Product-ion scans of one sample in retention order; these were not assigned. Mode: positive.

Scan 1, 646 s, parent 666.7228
(87.0503;41.17)
(90.9812;51.31)
(117.0959;62.06)
(175.1379;65.03)
(203.1304;35.29)
(216.9274;37.59)
(226.9559;100.00)
(381.2461;35.61)
(402.2620;34.64)
(409.2738;40.53)
(424.2742;36.92)
(431.2813;40.18)
(438.2950;58.48)
(439.2812;56.21)
(460.3087;32.34)
(467.3044;36.60)
(477.3141;33.65)
(496.3259;43.12)
(554.8759;44.43)
(583.3798;40.85)
(627.4268;43.12)
(663.2020;50.96)

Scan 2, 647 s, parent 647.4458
(87.0505;100.00)
(117.0966;37.43)
(157.1274;39.20)
(175.1393;86.30)
(203.1348;64.75)
(226.9516;46.70)
(409.2682;40.08)
(438.2918;87.64)
(447.3022;45.36)
(467.3098;65.16)
(467.8224;47.58)
(496.3292;48.45)
(497.3267;35.67)
(505.3524;38.32)
(525.3499;62.99)
(525.8569;51.96)
(526.3540;38.32)
(554.3802;40.52)
(554.8785;38.32)
(563.3730;36.11)
(612.4160;62.99)
(621.4160;37.87)

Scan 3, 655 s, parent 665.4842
(87.0471;23.30)
(90.9824;21.61)
(158.9686;21.61)
(175.1371;35.40)
(226.9562;29.76)
(233.1762;18.10)
(380.2509;25.00)
(409.2703;22.85)
(417.2622;17.31)
(438.2870;22.40)
(447.2958;18.21)
(467.3080;23.86)
(526.3497;26.12)
(554.3663;18.55)
(554.8724;21.72)
(563.3784;18.32)
(583.3959;17.31)
(662.4550;42.75)
(662.7068;100.00)
(662.9562;53.08)
(663.2095;39.04)
(663.4475;38.35)

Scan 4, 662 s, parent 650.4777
(117.0953;63.92)
(175.1402;49.24)
(313.2034;37.30)
(380.2494;69.43)
(389.2521;41.89)
(409.2726;47.41)
(409.7734;42.82)
(438.2931;71.88)
(447.2977;53.52)
(467.3100;80.13)
(496.3328;72.46)
(496.8314;53.52)
(505.3339;54.15)
(525.3536;62.99)
(554.3677;75.54)
(583.3992;50.44)
(583.9008;44.04)
(612.9193;52.59)
(621.4222;63.28)
(647.4320;100.00)
(647.7631;42.82)
(648.4611;37.62)

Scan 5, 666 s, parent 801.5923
(115.0807;52.54)
(117.0962;96.58)
(157.1084;41.65)
(175.1339;43.68)
(226.9533;90.77)
(233.1794;61.43)
(389.2507;42.99)
(438.2843;49.15)
(438.7897;36.52)
(447.2877;65.19)
(467.3111;70.65)
(467.8160;40.28)
(496.3280;100.00)
(496.8328;51.17)
(505.3430;75.10)
(525.3572;62.79)
(554.3785;59.03)
(563.3834;66.89)
(583.8902;40.28)
(621.4146;75.44)
(679.4565;84.96)
(737.4912;54.25)

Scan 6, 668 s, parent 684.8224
(87.0482;63.13)
(117.0965;39.06)
(158.9679;38.75)
(175.1377;40.31)
(176.0721;30.32)
(200.1275;38.75)
(203.1330;35.62)
(233.1748;31.88)
(261.1731;35.94)
(417.2501;34.38)
(447.2914;31.25)
(460.3135;36.57)
(467.3117;40.62)
(540.8582;30.62)
(621.4191;31.25)
(666.4532;30.93)
(666.7068;35.62)
(670.7901;35.94)
(680.9760;44.07)
(681.2198;96.88)
(681.4667;100.00)
(681.7169;34.38)

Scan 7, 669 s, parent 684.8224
(87.0499;100.00)
(115.0794;17.00)
(117.0957;39.31)
(157.1279;23.38)
(175.1364;33.74)
(226.9533;23.11)
(233.1798;13.42)
(261.1702;15.81)
(409.2670;15.41)
(453.2985;14.21)
(482.3097;15.41)
(496.3354;15.00)
(511.3356;15.00)
(591.3715;13.68)
(621.4174;13.55)
(666.4514;15.67)
(679.4606;17.66)
(681.1454;13.55)
(681.2124;43.43)
(681.4631;62.40)
(681.7120;54.98)
(681.9626;18.73)

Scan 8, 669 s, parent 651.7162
(175.1365;39.94)
(226.9562;66.20)
(313.2003;48.23)
(380.2552;49.84)
(389.2502;67.53)
(409.2646;80.39)
(417.2571;39.94)
(438.2910;97.29)
(447.2953;78.56)
(467.3100;87.14)
(467.8158;48.23)
(496.3243;47.45)
(496.8309;51.99)
(505.3325;41.27)
(525.3495;100.00)
(525.8544;66.20)
(554.3691;71.06)
(554.8725;77.99)
(583.3930;63.27)
(612.4095;54.41)
(621.4214;39.41)
(641.4354;39.66)

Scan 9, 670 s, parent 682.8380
(87.0484;40.36)
(99.0847;16.86)
(117.0965;16.63)
(175.1371;23.74)
(233.1799;12.27)
(313.2039;13.76)
(380.2520;11.13)
(409.2766;12.38)
(475.2822;11.35)
(496.3293;24.66)
(496.8349;11.81)
(526.3506;11.01)
(535.3427;17.43)
(554.8871;13.42)
(641.4307;19.38)
(666.9614;12.84)
(671.4543;13.31)
(679.4557;12.96)
(680.4634;78.56)
(680.7158;93.95)
(680.9664;100.00)
(681.2157;65.23)

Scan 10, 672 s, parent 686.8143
(87.0500;100.00)
(99.0853;19.87)
(115.0811;24.34)
(117.0952;39.28)
(133.0898;18.45)
(175.1371;24.02)
(203.1299;23.70)
(216.9256;22.27)
(226.9518;27.66)
(233.1745;20.83)
(337.2085;19.09)
(447.2910;20.67)
(496.3297;24.17)
(496.8375;18.13)
(554.3737;20.83)
(563.3721;23.53)
(568.3690;16.70)
(621.4180;18.93)
(649.4171;17.02)
(655.9411;20.67)
(666.7063;18.13)
(671.4503;20.99)

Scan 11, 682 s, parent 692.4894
(87.0482;89.05)
(117.0953;72.02)
(216.9304;67.03)
(226.9513;59.36)
(409.2802;67.59)
(409.7703;80.76)
(416.2651;65.95)
(417.7679;82.41)
(438.2890;100.00)
(438.7881;81.90)
(447.3008;62.09)
(461.2938;96.71)
(467.3118;87.40)
(496.3307;97.84)
(505.3303;64.87)
(518.3434;76.96)
(525.8685;64.30)
(554.8799;96.71)
(563.3728;72.02)
(641.4359;68.67)
(688.9678;97.28)
(689.4396;59.88)

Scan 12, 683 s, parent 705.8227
(81.0384;10.29)
(87.0504;61.30)
(175.1400;13.69)
(200.1285;13.27)
(203.1344;16.32)
(226.9576;25.69)
(258.1679;10.12)
(341.1936;9.27)
(380.2491;17.61)
(409.2671;11.74)
(447.2970;11.90)
(467.3008;9.86)
(467.8099;9.35)
(554.3725;14.04)
(612.4209;10.80)
(670.9556;9.86)
(690.4713;13.77)
(702.9745;68.57)
(703.2274;100.00)
(703.4832;91.65)
(703.7311;47.02)
(703.9742;22.79)

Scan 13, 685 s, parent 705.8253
(87.0503;95.07)
(99.0881;25.24)
(117.0966;26.93)
(175.1365;20.19)
(200.1260;27.76)
(203.1337;28.18)
(226.9545;25.10)
(409.2716;26.79)
(438.2961;21.04)
(467.3145;21.87)
(467.8126;16.69)
(475.2894;17.10)
(496.3261;17.81)
(583.3941;18.36)
(641.4337;18.22)
(692.7273;18.94)
(702.9732;100.00)
(703.2249;77.83)
(703.4849;83.46)
(703.7256;59.87)
(703.9769;51.60)
(704.2343;26.79)

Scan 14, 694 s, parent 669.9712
(87.0505;45.99)
(117.0961;38.67)
(158.9679;82.47)
(226.9563;100.00)
(273.6972;28.10)
(371.2378;27.74)
(405.2528;34.67)
(409.2656;41.60)
(446.2766;29.92)
(460.3060;34.67)
(489.3189;32.11)
(504.3315;29.92)
(505.3341;30.65)
(533.3527;27.74)
(533.8661;30.65)
(562.8757;45.99)
(583.3983;35.39)
(583.9002;28.82)
(666.4623;75.51)
(666.7119;73.34)
(666.7619;47.44)
(667.4387;62.77)

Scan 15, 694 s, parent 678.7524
(81.0372;18.08)
(117.0959;22.96)
(175.1370;20.75)
(380.2487;26.25)
(409.2733;34.28)
(410.2632;26.10)
(438.2912;38.53)
(467.3131;40.56)
(468.3073;33.01)
(496.3310;28.92)
(518.3419;26.41)
(525.3466;27.36)
(526.3462;19.18)
(526.8492;19.02)
(547.3674;27.51)
(554.3755;52.03)
(583.3941;19.33)
(584.3871;19.33)
(634.4369;18.24)
(676.4758;19.18)
(676.9592;61.14)
(677.2130;100.00)

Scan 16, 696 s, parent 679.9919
(117.0955;30.71)
(176.0692;18.32)
(226.9567;28.30)
(351.2302;24.60)
(409.2717;22.02)
(438.2944;39.87)
(447.2862;22.83)
(460.3044;20.09)
(496.3392;29.74)
(525.3581;23.47)
(526.3666;28.47)
(583.8998;18.01)
(584.3879;18.81)
(612.4122;21.06)
(670.4571;21.22)
(676.9599;70.90)
(677.2141;88.09)
(677.4133;100.00)
(677.4592;83.30)
(677.7129;42.43)
(677.9690;26.68)
(678.4017;22.99)

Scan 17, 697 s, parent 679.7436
(175.1379;20.69)
(380.2553;14.70)
(409.2717;16.94)
(409.7682;20.69)
(435.9490;16.80)
(438.7772;15.59)
(439.2792;19.19)
(447.2964;17.69)
(449.2783;24.29)
(460.3048;23.69)
(467.3005;18.90)
(496.8372;17.54)
(518.3467;20.39)
(526.3423;26.25)
(554.3648;20.84)
(613.4183;16.19)
(676.9667;69.87)
(677.2162;100.00)
(677.4064;98.97)
(677.4677;84.72)
(677.7156;58.45)
(677.9521;20.09)

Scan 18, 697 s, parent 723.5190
(81.0360;27.29)
(87.0502;100.00)
(99.0854;24.33)
(115.0806;39.99)
(117.0952;34.06)
(157.1265;29.47)
(158.9685;27.56)
(175.1410;49.46)
(203.1302;51.90)
(216.9278;43.77)
(218.9259;25.42)
(226.9543;60.55)
(229.1495;25.15)
(233.1788;28.37)
(261.1747;39.99)
(417.2517;32.15)
(438.2948;26.22)
(467.3069;27.83)
(496.3326;36.77)
(709.4828;29.20)
(720.4919;29.20)
(721.4738;31.08)

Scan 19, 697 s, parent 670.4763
(87.0501;29.88)
(117.0949;58.40)
(158.9692;58.40)
(175.1374;35.23)
(226.9554;100.00)
(377.2430;29.20)
(388.2439;41.95)
(409.2696;28.86)
(417.2704;38.94)
(435.2900;33.23)
(438.2874;49.00)
(438.7906;38.94)
(447.2958;38.94)
(460.8066;29.54)
(467.3109;33.90)
(496.3358;63.09)
(525.3621;38.94)
(525.8558;36.26)
(620.4098;30.87)
(666.9680;61.08)
(667.1055;32.22)
(667.4700;49.00)

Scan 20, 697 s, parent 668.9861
(87.0483;22.88)
(117.0966;16.99)
(226.9571;77.44)
(373.2453;23.03)
(380.2429;17.32)
(380.7548;21.24)
(388.2454;15.53)
(389.2543;24.02)
(402.2632;16.02)
(431.2812;20.59)
(446.2904;16.66)
(475.3005;18.79)
(504.3249;18.30)
(591.3960;17.15)
(620.9194;15.20)
(665.9562;81.20)
(666.2119;100.00)
(666.4594;74.66)
(666.7043;71.24)
(666.9575;25.66)
(667.1053;16.83)
(667.4484;15.84)

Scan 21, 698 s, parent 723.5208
(87.0507;100.00)
(99.0834;23.30)
(117.0965;31.23)
(157.1245;17.65)
(158.9677;28.96)
(175.1349;21.04)
(200.1246;28.96)
(203.1290;20.59)
(216.9269;36.65)
(226.9557;40.28)
(417.2408;22.85)
(467.3185;17.87)
(497.3203;26.25)
(539.3518;17.42)
(707.4661;23.75)
(709.4822;21.72)
(710.1459;24.66)
(720.5012;32.35)
(720.9995;33.03)
(721.2441;26.71)
(721.4944;28.27)

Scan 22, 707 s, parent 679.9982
(158.9662;14.40)
(186.1291;10.89)
(216.9268;11.87)
(380.2467;10.29)
(380.7506;12.71)
(409.7725;15.49)
(467.3083;15.98)
(496.8339;10.66)
(554.3658;11.38)
(554.8686;10.17)
(584.3945;9.81)
(659.4565;9.81)
(676.4586;14.40)
(676.9606;74.32)
(677.2130;100.00)
(677.4072;52.78)
(677.4637;81.84)
(677.7143;36.45)
(677.8743;9.69)
(677.9615;12.83)
(678.2184;23.85)
(678.4285;28.32)

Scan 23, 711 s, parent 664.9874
(157.1088;21.55)
(158.9667;21.74)
(226.9567;100.00)
(409.2706;64.21)
(429.2861;18.18)
(438.2958;17.98)
(438.7943;23.12)
(447.2990;18.58)
(467.3103;38.53)
(496.3285;38.33)
(496.8333;33.98)
(525.3546;41.70)
(533.8623;21.34)
(554.3712;34.79)
(583.3920;31.62)
(612.4166;20.15)
(621.4290;22.92)
(641.4467;21.14)
(641.9421;20.56)
(661.4628;36.16)
(661.8001;27.47)
(663.4431;22.73)

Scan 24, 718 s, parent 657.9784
(117.0983;32.23)
(216.9251;30.40)
(226.9559;100.00)
(389.2478;32.96)
(395.2534;28.93)
(409.2732;56.05)
(431.2853;32.23)
(431.7835;32.23)
(438.2985;34.06)
(453.7947;29.30)
(467.3060;41.38)
(482.3080;32.96)
(496.3269;32.96)
(525.8536;31.86)
(554.3749;36.62)
(563.3781;32.59)
(612.4109;28.20)
(627.9293;28.56)
(641.4424;33.69)
(654.4199;39.55)
(656.4246;35.52)

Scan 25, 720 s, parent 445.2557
(176.0700;39.40)
(399.2396;100.00)
(400.2392;21.77)
(443.3065;93.69)

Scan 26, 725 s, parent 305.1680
(91.0582;43.96)
(113.0630;22.54)
(212.2417;100.00)
(303.1443;73.55)

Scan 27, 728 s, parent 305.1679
(91.0616;55.61)
(212.2406;51.62)
(213.2522;21.31)
(303.1083;21.04)
(303.1423;100.00)

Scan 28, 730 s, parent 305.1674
(80.0565;31.71)
(91.0587;100.00)
(212.2418;73.10)
(303.1438;85.41)

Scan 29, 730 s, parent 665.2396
(87.0500;20.28)
(90.9818;34.13)
(157.1271;25.71)
(158.9683;37.55)
(216.9263;20.28)
(226.9538;100.00)
(380.2429;29.52)
(389.2533;31.13)
(409.2720;22.29)
(438.2922;49.00)
(447.2945;20.89)
(467.3139;34.13)
(467.8130;25.29)
(496.3342;39.97)
(496.8290;25.51)
(505.3333;19.68)
(525.3564;31.32)
(554.3680;27.71)
(563.3752;29.71)
(612.9153;25.90)
(641.4360;25.71)
(663.4346;27.71)

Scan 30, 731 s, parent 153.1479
(96.0839;69.84)
(98.0897;75.27)
(110.0889;53.01)
(111.0968;78.30)
(125.1144;100.00)

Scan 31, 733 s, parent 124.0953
(64.9313;3.83)
(80.0597;3.42)
(83.0665;23.16)
(105.0490;7.75)
(106.0727;8.25)
(107.0678;7.97)
(121.0927;11.35)
(122.1004;31.35)
(124.0919;100.00)

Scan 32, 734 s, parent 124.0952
(79.0599;4.57)
(82.0704;3.31)
(83.0657;22.81)
(84.0687;3.10)
(95.0534;3.27)
(106.0715;8.29)
(107.0681;11.43)
(108.0812;3.84)
(120.0855;3.96)
(121.0945;13.18)
(122.1000;27.17)
(124.0918;100.00)

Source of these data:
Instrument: impact
Study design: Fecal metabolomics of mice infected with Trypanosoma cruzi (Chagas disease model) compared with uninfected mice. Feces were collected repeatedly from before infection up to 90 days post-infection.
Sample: run type: blank; method: LC-MS C18 positive ESI, maXis Impact
Tags: Chagas, fecal, Trypanosoma cruzi
